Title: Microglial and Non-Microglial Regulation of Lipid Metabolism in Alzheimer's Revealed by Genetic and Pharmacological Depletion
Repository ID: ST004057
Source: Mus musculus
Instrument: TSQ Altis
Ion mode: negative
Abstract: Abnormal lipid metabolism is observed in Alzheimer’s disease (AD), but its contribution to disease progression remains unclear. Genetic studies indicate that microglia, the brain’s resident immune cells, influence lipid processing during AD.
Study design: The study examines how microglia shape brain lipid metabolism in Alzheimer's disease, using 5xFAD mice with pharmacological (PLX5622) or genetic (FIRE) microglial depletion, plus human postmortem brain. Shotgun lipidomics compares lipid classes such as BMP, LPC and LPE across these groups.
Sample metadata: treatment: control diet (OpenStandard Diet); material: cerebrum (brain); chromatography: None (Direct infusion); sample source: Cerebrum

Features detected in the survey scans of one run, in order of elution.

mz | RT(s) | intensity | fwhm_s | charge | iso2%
815.0 | 2 | 6.7e4 | 3 | - | -
873.9 | 2 | 3.4e4 | 4 | - | -
939.4 | 2 | 4.7e4 | 7 | - | -
633.7 | 2 | 4.3e4 | 2 | - | -
582.4 | 2 | 4.1e4 | 2 | - | -
702.3 | 3 | 4.4e5 | 2 | 1 | -
707.3 | 3 | 3.7e5 | 3 | - | -
711.4 | 3 | 3.0e5 | 2 | - | -
706.3 | 3 | 2.9e5 | 3 | - | -
705.4 | 3 | 2.7e5 | 3 | - | -
712.4 | 3 | 2.6e5 | 2 | - | -
701.4 | 3 | 2.6e5 | 2 | - | -
700.5 | 3 | 2.6e5 | 2 | - | -
696.4 | 3 | 1.7e5 | 2 | - | -
698.2 | 3 | 1.7e5 | 3 | - | -
697.4 | 3 | 1.6e5 | 3 | - | -
683.4 | 3 | 8.6e4 | 2 | - | -
738.3 | 3 | 8.4e4 | 3 | - | -
946.9 | 3 | 5.9e4 | 3 | - | -
663.1 | 3 | 4.6e4 | 2 | - | -
644.3 | 4 | 7.8e4 | 3 | - | -
645.7 | 4 | 7.4e4 | 4 | - | -
589.3 | 4 | 7.0e4 | 4 | - | -
926.6 | 4 | 4.8e4 | 3 | - | -
508.4 | 4 | 3.9e4 | 6 | - | -
873.0 | 4 | 3.5e4 | 3 | - | -
824.0 | 4 | 8.6e4 | 4 | - | -
613.6 | 4 | 6.3e4 | 4 | - | -
948.4 | 4 | 6.2e4 | 3 | - | -
966.2 | 4 | 4.3e4 | 3 | - | -
998.0 | 4 | 3.9e4 | 4 | - | -
951.2 | 4 | 1.4e4 | 5 | - | -
670.6 | 5 | 9.3e4 | 8 | - | -
801.6 | 5 | 5.7e4 | 2 | - | -
936.1 | 5 | 4.4e4 | 4 | - | -
955.1 | 5 | 4.3e4 | 3 | - | -
959.3 | 5 | 4.2e4 | 4 | - | -
947.4 | 5 | 3.7e4 | 4 | - | -
995.7 | 5 | 3.5e4 | 7 | - | -
787.6 | 5 | 8.9e4 | 10 | - | -
